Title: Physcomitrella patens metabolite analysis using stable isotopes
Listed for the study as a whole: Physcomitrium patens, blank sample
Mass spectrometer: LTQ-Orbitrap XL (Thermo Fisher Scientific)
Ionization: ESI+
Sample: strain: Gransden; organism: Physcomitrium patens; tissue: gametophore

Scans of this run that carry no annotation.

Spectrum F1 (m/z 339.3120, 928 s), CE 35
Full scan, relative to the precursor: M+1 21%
210.1997=70
252.3701=26
280.2300=999

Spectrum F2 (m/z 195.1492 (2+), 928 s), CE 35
58.1848=109
59.1981=78
89.1772=35
107.1119=658
108.1881=22
126.1268=269
133.2434=36
138.1956=143
177.0602=32
224.1560=523
225.2476=38
232.1680=35
288.1950=999
289.1815=91
302.2553=29
318.2345=67
330.2318=22

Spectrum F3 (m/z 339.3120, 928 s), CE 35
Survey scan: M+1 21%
210.1775=109
211.1806=39
252.3014=30
280.2256=999
281.2679=559

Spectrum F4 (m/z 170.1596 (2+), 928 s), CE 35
58.1615=175
59.1553=226
60.1457=30
140.7380=31
238.1785=999
239.2172=144
252.1945=129
280.1731=52

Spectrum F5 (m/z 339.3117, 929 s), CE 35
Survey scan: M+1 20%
210.2296=91
252.3335=26
280.2550=999
281.2788=120

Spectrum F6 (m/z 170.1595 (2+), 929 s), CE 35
58.1545=173
59.1807=231
60.2313=35
140.7811=23
238.2069=999
239.3196=63
252.2234=167
280.2180=64

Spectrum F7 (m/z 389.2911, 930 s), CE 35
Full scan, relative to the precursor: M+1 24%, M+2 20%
260.1650=35
302.2836=40
330.2192=999

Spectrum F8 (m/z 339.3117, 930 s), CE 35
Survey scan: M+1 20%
210.1949=122
211.2538=35
252.2770=32
280.2911=999
281.2547=358

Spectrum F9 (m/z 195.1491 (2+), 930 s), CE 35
58.1998=110
59.1723=82
72.1899=28
89.2166=54
107.0909=736
108.1512=21
126.1911=287
133.2042=69
138.1232=291
153.2070=41
177.0430=81
224.1759=634
225.3357=37
232.2334=35
288.1771=999
289.1911=92
302.2185=33
318.2677=75
330.2617=43
332.2544=20

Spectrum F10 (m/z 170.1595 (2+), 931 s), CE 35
58.1942=247
59.1780=272
60.1900=56
89.1594=99
140.8046=53
238.2326=999
239.2435=163
252.2154=204
253.2497=47
280.1854=99
282.4289=21

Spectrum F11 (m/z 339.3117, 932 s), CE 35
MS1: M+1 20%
210.2232=121
252.2454=33
280.2043=999

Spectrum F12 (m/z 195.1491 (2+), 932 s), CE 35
58.2401=114
59.2531=82
89.1406=83
107.1127=754
108.1333=35
126.2141=319
133.1326=88
138.0824=355
153.1633=121
177.0119=92
224.2147=611
225.2740=65
232.2028=44
288.1587=999
289.2591=125
302.1776=69
318.3236=67
330.2544=38

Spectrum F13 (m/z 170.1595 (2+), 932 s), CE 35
58.1572=225
59.1644=295
60.2023=54
140.7699=35
238.1802=999
239.1871=175
252.1987=270
253.2678=34
280.2248=93
281.2878=28

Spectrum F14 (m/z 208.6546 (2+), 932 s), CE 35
127.1080=107
130.0911=999
131.2517=48
167.0432=43
179.1588=54
185.0810=49
191.0712=36
193.1168=60
200.2565=316
241.1582=22
270.2038=559
271.2400=55
345.2404=83
399.3083=31

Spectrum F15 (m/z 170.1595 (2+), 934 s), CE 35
58.1817=215
59.1488=286
60.1944=72
72.1261=25
89.1279=157
140.8444=57
182.2786=21
238.1966=999
239.2346=168
252.1851=267
253.3126=51
280.2236=96
281.2331=35

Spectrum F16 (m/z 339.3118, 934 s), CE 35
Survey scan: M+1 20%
210.1908=150
252.2219=35
280.2326=999

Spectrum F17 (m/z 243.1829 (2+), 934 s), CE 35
81.2348=21
84.1317=22
102.1820=355
123.1608=185
302.2065=999
424.2916=149

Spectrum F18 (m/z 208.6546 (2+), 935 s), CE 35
127.1278=112
130.1079=999
131.2050=66
167.0959=77
179.2742=62
185.3013=151
191.0361=84
193.0383=145
200.1350=261
200.8155=46
241.0528=21
270.1205=559
271.2484=59
345.3239=87
399.2335=21

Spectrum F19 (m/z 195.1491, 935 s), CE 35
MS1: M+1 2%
89.0990=183
107.0868=999
108.0623=34
126.1546=400
133.1707=206
136.1495=21
138.1267=950
149.1335=21
151.1026=61
153.0920=165
154.0461=79
177.1261=327

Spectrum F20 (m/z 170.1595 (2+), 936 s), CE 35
58.1801=273
59.1907=380
60.2407=97
72.1616=72
89.1097=345
109.1937=23
128.1877=23
128.9984=32
130.0246=32
140.8600=110
141.9679=23
149.8816=23
151.0401=46
152.0800=22
182.1239=26
238.2295=999
239.2813=152
240.2486=22
252.1881=548
253.3306=87
266.2385=58
268.3215=23
280.2560=186
281.2694=47
282.3185=26

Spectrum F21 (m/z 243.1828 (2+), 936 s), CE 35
81.1967=26
102.1236=315
123.1660=183
302.2191=999
303.1775=22
424.2683=118

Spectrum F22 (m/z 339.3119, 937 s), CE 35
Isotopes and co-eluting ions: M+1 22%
210.2018=237
252.3249=47
280.2544=999

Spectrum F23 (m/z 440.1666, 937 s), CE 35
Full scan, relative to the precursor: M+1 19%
165.0580=33
182.1342=206
294.0230=27
311.0707=999

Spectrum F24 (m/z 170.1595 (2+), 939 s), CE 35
58.1235=323
59.1879=481
60.2324=156
72.0772=126
89.1842=611
109.1435=50
112.6003=35
123.1508=32
128.1132=30
129.0704=81
130.0367=36
140.6959=94
141.7251=74
143.2041=42
149.9992=77
151.0650=74
152.0132=41
153.0125=51
182.0793=45
210.2821=44
238.2143=999
239.2679=202
252.2323=890
253.2709=154
266.2266=82
280.2411=276
281.3047=82
282.3599=26

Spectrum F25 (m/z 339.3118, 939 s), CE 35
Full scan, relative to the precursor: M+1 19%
210.2171=294
252.3165=58
280.1707=999

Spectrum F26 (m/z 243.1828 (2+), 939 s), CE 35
81.1464=27
84.1580=24
102.1303=350
123.1588=173
225.1315=35
302.2349=999
303.2960=54
424.2870=122
425.3782=23

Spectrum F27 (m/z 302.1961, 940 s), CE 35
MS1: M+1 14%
123.1069=999
184.1091=157
204.2329=60
241.0295=77
246.0924=42
260.8565=59
278.7801=21
284.1234=40
285.2330=31

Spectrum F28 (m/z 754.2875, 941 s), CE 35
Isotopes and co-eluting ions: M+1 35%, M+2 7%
276.0761=250
294.0295=34
479.0573=999

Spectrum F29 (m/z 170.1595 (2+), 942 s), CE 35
58.1434=328
59.1993=412
60.2684=165
112.5475=33
129.1248=45
140.6901=143
142.2138=33
182.2229=51
210.3086=42
238.2167=874
239.3191=70
252.2020=999
253.2657=85
266.2397=58
268.3088=22
280.2535=356
281.2614=41
282.3980=39

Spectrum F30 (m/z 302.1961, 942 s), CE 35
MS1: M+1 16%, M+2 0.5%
102.0993=999
184.2003=42
241.0430=33
260.8694=23
